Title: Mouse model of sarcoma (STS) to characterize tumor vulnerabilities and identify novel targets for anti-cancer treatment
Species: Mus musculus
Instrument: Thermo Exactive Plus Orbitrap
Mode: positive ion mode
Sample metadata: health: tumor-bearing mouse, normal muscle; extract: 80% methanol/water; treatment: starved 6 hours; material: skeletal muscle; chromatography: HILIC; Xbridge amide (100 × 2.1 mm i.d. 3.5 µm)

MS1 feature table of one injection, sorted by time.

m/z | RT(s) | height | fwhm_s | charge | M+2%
375.215 | 85 | 1.9e5 | 28 | 1 | 7
359.241 | 85 | 1.1e5 | 27 | 1 | -
79.021 | 85 | 1.0e5 | 68 | - | -
457.278 | 85 | 7.4e4 | 26 | 1 | -
273.168 | 85 | 5.3e4 | 35 | - | -
463.200 | 85 | 2.2e4 | 20 | - | -
391.304 | 85 | 2.1e4 | 19 | - | -
357.148 | 87 | 2.5e4 | 11 | - | -
231.100 | 87 | 2.1e4 | 19 | - | -
491.293 | 88 | 2.3e5 | 7 | 1 | -
86.097 | 88 | 2.2e5 | 32 | 1 | -
74.071 | 88 | 6.6e4 | 30 | - | -
536.351 | 88 | 5.9e4 | 6 | - | -
243.102 | 88 | 5.1e4 | 10 | - | -
215.126 | 88 | 4.6e4 | 32 | - | -
183.186 | 88 | 3.2e4 | 22 | - | -
163.133 | 88 | 2.9e4 | 23 | - | -
257.136 | 88 | 2.3e4 | 19 | - | -
335.166 | 88 | 2.3e4 | 10 | - | -
440.268 | 88 | 2.3e4 | 6 | - | -
343.210 | 88 | 1.8e4 | 17 | - | -
344.226 | 89 | 2.9e5 | 7 | 1 | -
330.211 | 89 | 2.1e5 | 7 | 1 | -
358.242 | 89 | 1.4e5 | 7 | - | -
788.617 | 89 | 1.3e5 | 19 | 1 | 12
317.152 | 89 | 1.3e5 | 8 | 1 | -
813.686 | 89 | 1.0e5 | 21 | 1 | 17
760.586 | 89 | 6.8e4 | 21 | 1 | 27
316.195 | 89 | 6.0e4 | 7 | - | -
758.570 | 89 | 5.9e4 | 21 | 1 | -
655.317 | 89 | 4.0e4 | 8 | 1 | -
492.325 | 89 | 3.4e4 | 6 | - | -
371.163 | 89 | 2.9e4 | 10 | - | -
349.181 | 89 | 2.8e4 | 10 | - | -
475.298 | 89 | 2.7e4 | 6 | - | -
302.153 | 89 | 2.7e4 | 8 | - | -
663.455 | 89 | 2.4e4 | 20 | 1 | -
671.312 | 89 | 2.1e4 | 6 | - | -
504.325 | 89 | 1.9e4 | 6 | - | -
734.571 | 89 | 1.8e4 | 17 | 1 | -
